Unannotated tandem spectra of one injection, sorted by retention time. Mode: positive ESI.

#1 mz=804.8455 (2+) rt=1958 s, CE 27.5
+++, above 50% of base peak: [226.9520]
++, 10-50%: [158.9645, 362.9271, 430.9149]
+, below 10%: [294.9397, 498.9027, 566.8895, 634.8764]

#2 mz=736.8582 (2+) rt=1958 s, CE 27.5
+++, above 50% of base peak: [226.9520]
++, 10-50%: [158.9645, 362.9272, 430.9150]
+, below 10%: [294.9396, 498.9025, 566.8897]

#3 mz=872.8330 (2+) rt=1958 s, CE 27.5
+++, above 50% of base peak: [226.9519, 430.9148]
++, 10-50%: [158.9645, 362.9271, 498.9025, 566.8898]
+, below 10%: [294.9395, 634.8774, 702.8644]

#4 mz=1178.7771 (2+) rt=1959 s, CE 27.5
+++, above 50% of base peak: [226.9519, 362.9270, 430.9149]
++, 10-50%: [294.9396, 498.9025, 566.8902, 634.8771]
+, below 10%: [702.8651, 770.8519, 838.8387, 906.8274]

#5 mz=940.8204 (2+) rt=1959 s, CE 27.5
+++, above 50% of base peak: [226.9520, 430.9149]
++, 10-50%: [158.9645, 362.9270, 498.9027, 566.8896, 634.8773]
+, below 10%: [294.9396, 431.9181, 702.8645, 770.8521]

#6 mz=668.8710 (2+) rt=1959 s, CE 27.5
+++, above 50% of base peak: [226.9520]
++, 10-50%: [158.9645, 362.9270, 430.9149]
+, below 10%: [96.9642, 133.0864, 135.0033, 270.9783, 294.9396]

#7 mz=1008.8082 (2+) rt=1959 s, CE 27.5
+++, above 50% of base peak: [226.9520, 430.9149]
++, 10-50%: [158.9645, 362.9271, 498.9024, 566.8900, 634.8776, 702.8648]
+, below 10%: [294.9397, 770.8528, 838.8425]

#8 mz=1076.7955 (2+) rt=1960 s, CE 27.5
+++, above 50% of base peak: [226.9520, 430.9148]
++, 10-50%: [158.9644, 362.9269, 498.9026, 566.8899, 634.8770, 702.8652, 770.8528]
+, below 10%: [294.9394, 431.9183, 838.8386, 906.8290]

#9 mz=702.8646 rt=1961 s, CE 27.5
+++, above 50% of base peak: [226.9520]
++, 10-50%: [90.9772, 158.9644]
+, below 10%: [362.9272]

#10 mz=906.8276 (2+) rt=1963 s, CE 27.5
+++, above 50% of base peak: [226.9520]
++, 10-50%: [158.9644, 294.9395, 362.9270, 430.9147]
+, below 10%: [498.9023, 566.8897]

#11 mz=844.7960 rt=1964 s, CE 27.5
+++, above 50% of base peak: [300.8958, 368.8836]
++, 10-50%: [232.9082, 436.8709, 504.8603]
+, below 10%: [90.9773, 96.9625, 96.9658, 158.9644, 164.9205, 226.9517, 228.9956, 232.8974, 242.9262, 244.3098, 300.9901, 578.7992]

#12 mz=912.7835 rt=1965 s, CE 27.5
+++, above 50% of base peak: [300.8961, 368.8836, 436.8714]
++, 10-50%: [90.9773, 226.9521, 232.9079, 504.8583]
+, below 10%: [96.9646, 121.0762, 158.9647, 164.9206, 232.8968, 242.9262, 343.9536, 404.6851, 421.7693, 470.7127, 501.3325, 572.8473, 578.8021, 811.2127]

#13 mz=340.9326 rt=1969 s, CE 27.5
+++, above 50% of base peak: [90.9773]
++, 10-50%: [204.9575]
+, below 10%: [57.0707, 67.0550, 69.0708, 71.0863, 81.0706, 83.0861, 85.1019, 95.0861, 96.9629, 96.9663, 97.1018, 111.1175, 123.1173, 125.1329, 128.1502, 155.1431, 204.9136, 245.2275]

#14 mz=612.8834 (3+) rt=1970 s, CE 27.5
+++, above 50% of base peak: [226.9520, 272.9451]
++, 10-50%: [158.9645, 204.9572, 313.2733, 339.2897, 340.9327, 577.5201]
+, below 10%: [133.0862, 133.2622, 136.9614, 144.8460, 298.1196, 341.2691, 408.9211, 510.8051, 659.1102, 696.1260, 1446.7720, 1631.4092, 1675.3999, 1705.8494]

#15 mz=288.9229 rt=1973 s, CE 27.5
+++, above 50% of base peak: [90.9773]
++, 10-50%: [220.9350]

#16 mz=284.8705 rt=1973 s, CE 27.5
+++, above 50% of base peak: [164.9209]
+, below 10%: [66.0374, 96.9629]

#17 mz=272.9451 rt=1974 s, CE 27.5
+++, above 50% of base peak: [90.9773]
+, below 10%: [96.9632, 204.9573]

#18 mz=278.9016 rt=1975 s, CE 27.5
+++, above 50% of base peak: [164.9209]
+, below 10%: [57.0707, 67.0550, 80.9486, 81.0706, 87.0448, 93.0704, 95.0862, 101.0603, 109.1017, 121.1017, 149.0236]

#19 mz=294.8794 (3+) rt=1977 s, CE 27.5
+++, above 50% of base peak: [164.9209]
++, 10-50%: [90.9773, 244.9024, 286.9488]
+, below 10%: [65.9997, 66.0016, 96.9631, 158.9646, 226.8913, 267.9177, 277.2167]

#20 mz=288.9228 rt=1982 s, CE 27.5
+++, above 50% of base peak: [90.9773]
++, 10-50%: [220.9351]

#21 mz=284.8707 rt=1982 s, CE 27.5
+++, above 50% of base peak: [164.9210]

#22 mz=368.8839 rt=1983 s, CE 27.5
+++, above 50% of base peak: [164.9208]
++, 10-50%: [66.0375, 232.9084, 300.8350, 318.8459, 360.8930]
+, below 10%: [90.9773, 95.0861, 96.9639, 102.8685, 109.1019, 147.9767, 148.0453, 232.1620, 312.8057, 316.7174, 320.9445, 327.0786, 336.8572, 341.8619]

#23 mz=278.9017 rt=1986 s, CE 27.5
+++, above 50% of base peak: [164.9209]
++, 10-50%: [80.9486]
+, below 10%: [57.0708, 67.0551, 71.0863, 81.0706, 87.0448, 95.0862, 96.9627, 101.0603, 107.0862, 109.1018, 149.0237]

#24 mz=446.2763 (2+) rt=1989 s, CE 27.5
+++, above 50% of base peak: [96.9633, 129.0551]
++, 10-50%: [81.0706, 83.0863, 89.0603, 103.0395, 133.0864, 141.0916, 147.0657, 164.9207, 171.1021, 171.6328, 183.1021, 201.1125, 211.1337, 229.0660, 229.1441, 386.9353, 411.3121, 429.2503, 591.0753, 610.7553]

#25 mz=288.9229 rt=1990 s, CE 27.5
+++, above 50% of base peak: [90.9773]
++, 10-50%: [220.9350]

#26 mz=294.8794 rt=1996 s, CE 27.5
+++, above 50% of base peak: [164.9209]
++, 10-50%: [286.9491]
+, below 10%: [59.0500, 66.0220, 81.0707, 90.9773, 96.9646, 137.0601, 226.8917, 244.9023, 277.2166]

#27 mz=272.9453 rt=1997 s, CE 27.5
+++, above 50% of base peak: [90.9773]
++, 10-50%: [96.9634]
+, below 10%: [83.0861, 104.0713, 114.8547, 115.0045, 118.0673, 137.0601, 179.7987, 180.0739, 182.9657, 192.0190, 204.9574, 223.9433, 259.7516]

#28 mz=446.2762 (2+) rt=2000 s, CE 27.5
+++, above 50% of base peak: [65.9999, 129.0549, 147.0655, 211.1334, 229.1439]
++, 10-50%: [66.0019, 83.0863, 87.0448, 89.0603, 96.9625, 101.0603, 133.0865, 171.1024, 183.1023, 201.1127, 205.6776, 283.1911, 339.1808, 346.4653, 411.3115, 425.1089, 429.2492]

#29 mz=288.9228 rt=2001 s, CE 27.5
+++, above 50% of base peak: [90.9773]
++, 10-50%: [220.9351]

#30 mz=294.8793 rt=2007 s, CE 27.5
+++, above 50% of base peak: [164.9209]
++, 10-50%: [286.9491]
+, below 10%: [57.0707, 59.0500, 65.9808, 81.0706, 90.9773, 96.9223, 96.9642, 109.0654, 137.0600, 226.8916, 244.9021, 277.2166]

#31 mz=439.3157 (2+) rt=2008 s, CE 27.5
+++, above 50% of base peak: [89.0604, 133.0863, 135.1173]
++, 10-50%: [66.4496, 66.4515, 81.0706, 83.0860, 96.9628, 107.0861, 121.1017, 177.1126, 191.1792, 283.1754, 370.8184]
+, below 10%: [69.0707, 109.1017, 431.1284, 519.8724, 537.3697, 561.7979, 647.5478, 876.4279]

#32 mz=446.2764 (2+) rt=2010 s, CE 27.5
+++, above 50% of base peak: [66.3580, 129.0550, 147.0655, 201.1126, 211.1333, 229.1439]
++, 10-50%: [66.3599, 83.0862, 89.0604, 96.9616, 96.9647, 101.0601, 103.0396, 111.0444, 133.0863, 164.9209, 310.8517, 313.2742, 411.3102, 429.2484, 511.4893, 657.1675]

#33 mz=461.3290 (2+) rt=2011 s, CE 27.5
+++, above 50% of base peak: [65.6594, 89.0603, 133.0864, 135.1172]
++, 10-50%: [65.6575, 76.4815, 80.9485, 91.1363, 96.9628, 107.0861, 114.2242, 119.0861, 140.4578, 149.1177, 177.1128, 239.1490, 246.2610, 286.9195, 310.6274, 446.0656, 750.1409, 777.3046]

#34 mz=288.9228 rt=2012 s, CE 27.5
+++, above 50% of base peak: [90.9773]
++, 10-50%: [220.9349]
+, below 10%: [96.9636]

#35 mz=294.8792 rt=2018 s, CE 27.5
+++, above 50% of base peak: [164.9209]
++, 10-50%: [286.9490]
+, below 10%: [59.0500, 96.9224, 96.9650, 226.8914, 244.9022, 277.2174]

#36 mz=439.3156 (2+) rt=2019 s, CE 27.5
+++, above 50% of base peak: [65.7082, 89.0604, 133.0862, 135.1172]
++, 10-50%: [65.7102, 81.0706, 83.0862, 87.0447, 96.9635, 107.0707, 121.1016, 149.1176, 177.1126, 191.1799, 195.1234, 300.8364, 327.2022, 360.8935]
+, below 10%: [69.0709, 126.2473, 341.9723, 344.5078]

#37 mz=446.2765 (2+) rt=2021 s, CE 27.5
+++, above 50% of base peak: [66.3587, 129.0549, 147.0657, 201.1126, 211.1329, 229.1439]
++, 10-50%: [66.3604, 74.6769, 83.0863, 89.0605, 96.9648, 111.0447, 133.0865, 135.1173, 177.1122, 183.1014, 283.1908, 313.2732, 339.1794, 411.2376, 429.2488, 480.0462]

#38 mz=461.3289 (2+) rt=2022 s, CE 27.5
+++, above 50% of base peak: [65.6590, 89.0604, 133.0863, 135.1173]
++, 10-50%: [80.9486, 82.3536, 83.0863, 96.9633, 119.0860, 121.1015, 149.1176, 177.1122, 191.1798, 239.1493]
+, below 10%: [93.0705, 164.9207, 183.9613, 193.6036, 219.5382, 269.2833, 532.1388, 561.9547]

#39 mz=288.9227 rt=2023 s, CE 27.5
+++, above 50% of base peak: [90.9773]
++, 10-50%: [220.9349]
+, below 10%: [65.9137]

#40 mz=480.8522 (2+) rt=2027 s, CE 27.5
+++, above 50% of base peak: [90.9773, 282.9059, 300.9161, 342.9630]
++, 10-50%: [96.9619, 96.9652, 220.9348, 323.9323, 350.8930, 757.3795]
+, below 10%: [76.5375, 127.3358, 129.9087, 152.3401, 166.1799, 188.5792, 232.9287, 250.9385, 336.7329, 399.7508, 623.6642, 679.5339]

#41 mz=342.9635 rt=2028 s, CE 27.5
+++, above 50% of base peak: [240.2327]
++, 10-50%: [65.9603, 82.9455]
+, below 10%: [80.9486, 90.9773, 95.0861, 96.9622, 96.9654, 129.1136, 206.9561, 223.1538]

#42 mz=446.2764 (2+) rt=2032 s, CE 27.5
+++, above 50% of base peak: [65.7979, 129.0550, 201.1125, 211.1334, 229.1438]
++, 10-50%: [65.7998, 83.0863, 87.0449, 89.0606, 96.9645, 111.0448, 147.0655, 183.1023, 283.1912, 289.2027, 313.2750, 357.1921, 365.0684, 418.7120, 429.2503, 764.8539, 880.0349]

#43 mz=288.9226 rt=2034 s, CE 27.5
+++, above 50% of base peak: [90.9773]
++, 10-50%: [220.9350]
+, below 10%: [96.9635]

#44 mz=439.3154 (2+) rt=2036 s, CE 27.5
+++, above 50% of base peak: [65.8669, 89.0604, 133.0862, 135.1171]
++, 10-50%: [65.8650, 80.9486, 81.0707, 83.0863, 96.9629, 96.9660, 107.0861, 121.1017, 151.0966, 177.1126, 191.1801, 239.1492, 757.2412]
+, below 10%: [71.0863, 81.7744, 91.3636, 279.4016, 706.0925]

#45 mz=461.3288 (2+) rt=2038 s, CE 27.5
+++, above 50% of base peak: [65.5826, 89.0604, 133.0863, 135.1172]
++, 10-50%: [80.9486, 96.9634, 107.0860, 119.0860, 121.1015, 149.1176, 191.1805]
+, below 10%: [67.0550, 78.0188, 78.1823, 80.7606, 83.0864, 102.8492, 104.8736, 177.1125, 182.1598, 281.0301, 355.9381]

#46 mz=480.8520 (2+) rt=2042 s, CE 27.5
+++, above 50% of base peak: [90.9773, 282.9056, 300.9160, 342.9627]
++, 10-50%: [74.3216, 88.0365, 91.0523, 95.0861, 96.9640, 220.9351, 307.9247, 330.5019, 380.0384, 410.9525, 483.7139, 556.7382, 567.3701, 606.2478, 700.2745, 902.5740]
+, below 10%: [275.9529, 454.2516]

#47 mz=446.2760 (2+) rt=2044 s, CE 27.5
+++, above 50% of base peak: [65.7356, 96.9638, 129.0551, 229.1440]
++, 10-50%: [65.7337, 83.0863, 89.0604, 101.0604, 111.0446, 141.0914, 147.0656, 171.1022, 183.1021, 201.1130, 211.1335, 271.1913, 283.1906, 289.2019, 339.1801, 357.1914, 429.2497, 687.7401]

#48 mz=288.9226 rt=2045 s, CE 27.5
+++, above 50% of base peak: [90.9774]
++, 10-50%: [220.9351]

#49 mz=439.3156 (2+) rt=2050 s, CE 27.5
+++, above 50% of base peak: [89.0603, 133.0863, 135.1172]
++, 10-50%: [66.3499, 66.3519, 69.0706, 71.0864, 80.9485, 81.0706, 90.2100, 90.9775, 95.0860, 96.9627, 107.0861, 121.1016, 177.1122, 191.1799, 250.0564, 318.8459, 327.2025, 371.1623, 465.7965]

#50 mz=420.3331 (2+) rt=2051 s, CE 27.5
+++, above 50% of base peak: [135.1172, 195.1232]
++, 10-50%: [65.8110, 65.8128, 83.0862, 89.0604, 90.9772, 95.0863, 96.9626, 107.0861, 109.1017, 121.1016, 133.0864, 151.0969, 153.1276, 191.1798, 294.8786, 360.8927]
+, below 10%: [60.0815, 149.1326, 180.8949, 318.8452]

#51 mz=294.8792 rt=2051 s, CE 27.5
+++, above 50% of base peak: [164.9209]
++, 10-50%: [286.9486]
+, below 10%: [65.9799, 81.0706, 90.9773, 95.0862, 96.9225, 96.9647, 137.0602, 226.8909, 244.9021, 277.2169]

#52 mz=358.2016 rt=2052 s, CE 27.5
+++, above 50% of base peak: [80.9486, 89.0603, 90.9774, 91.0550, 96.9647]
++, 10-50%: [66.9975, 87.0449, 103.0396, 123.1176, 131.0708, 133.0861, 146.1041, 292.3188]

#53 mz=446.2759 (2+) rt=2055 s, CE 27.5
+++, above 50% of base peak: [65.7982, 96.9638, 129.0549, 211.1335, 229.1441]
++, 10-50%: [65.7963, 83.0864, 89.0604, 133.0866, 147.0656, 171.1019, 173.0812, 180.1076, 183.1027, 201.1125, 271.1171, 271.1902, 283.1907, 313.2755, 429.2491, 554.3163, 833.7451]

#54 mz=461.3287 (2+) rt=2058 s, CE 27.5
+++, above 50% of base peak: [66.1697, 89.0604, 133.0863, 135.1173]
++, 10-50%: [66.1717, 80.9486, 96.9636, 107.0709, 107.9676, 119.0861, 134.5738, 149.1177, 177.1127, 191.1801, 216.4095, 284.8727, 431.8295, 434.9000, 442.1726, 683.4886, 866.1136]
+, below 10%: [265.4325]

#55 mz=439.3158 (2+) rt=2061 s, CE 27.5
+++, above 50% of base peak: [89.0604, 133.0863, 135.1172]
++, 10-50%: [66.3551, 66.3572, 66.3592, 66.3628, 66.3643, 66.3657, 81.0706, 83.0863, 95.0861, 96.9623, 96.9655, 107.0859, 109.1017, 121.1015, 149.1176, 149.1328, 177.1125, 191.1801, 371.1632]

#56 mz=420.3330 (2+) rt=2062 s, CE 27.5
+++, above 50% of base peak: [135.1172, 191.1799, 195.1232]
++, 10-50%: [65.6192, 65.6211, 83.0863, 89.0605, 90.9773, 95.0862, 96.9621, 96.9655, 107.0861, 109.1018, 121.1018, 133.0863, 149.1329, 151.0970, 153.1279, 164.9209, 177.1125, 294.8788, 360.8921]

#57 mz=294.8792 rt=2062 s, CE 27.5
+++, above 50% of base peak: [164.9210]
++, 10-50%: [286.9490]
+, below 10%: [57.0708, 65.9777, 65.9797, 90.9773, 96.9224, 96.9624, 226.8921, 244.9021, 277.2169]

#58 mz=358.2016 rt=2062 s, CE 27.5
+++, above 50% of base peak: [96.9637]
++, 10-50%: [80.9486, 90.9773, 91.0550, 153.0908, 265.9994]

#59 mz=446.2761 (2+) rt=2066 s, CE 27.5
+++, above 50% of base peak: [65.7337, 129.0550, 229.1439]
++, 10-50%: [65.7355, 83.0863, 89.0603, 96.9623, 96.9656, 111.0447, 126.0335, 133.0862, 147.0655, 164.9209, 183.1021, 201.1126, 211.1334, 283.1915, 411.2374, 411.3093, 414.4629, 429.2490, 748.2121]

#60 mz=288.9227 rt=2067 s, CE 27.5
+++, above 50% of base peak: [90.9773]
++, 10-50%: [220.9350]

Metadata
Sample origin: Homo sapiens
Acquired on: Thermo Q Exactive Orbitrap
Clinical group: healthy
Material: adipose tissue
Extract: acetonitrile phase (polar lipids)
This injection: sample source: Abdominal WAT; chromatography: Reversed phase; Thermo Accucore C18 (150 x 2.1mm,2.6um); extraction phase: ACN
Dataset: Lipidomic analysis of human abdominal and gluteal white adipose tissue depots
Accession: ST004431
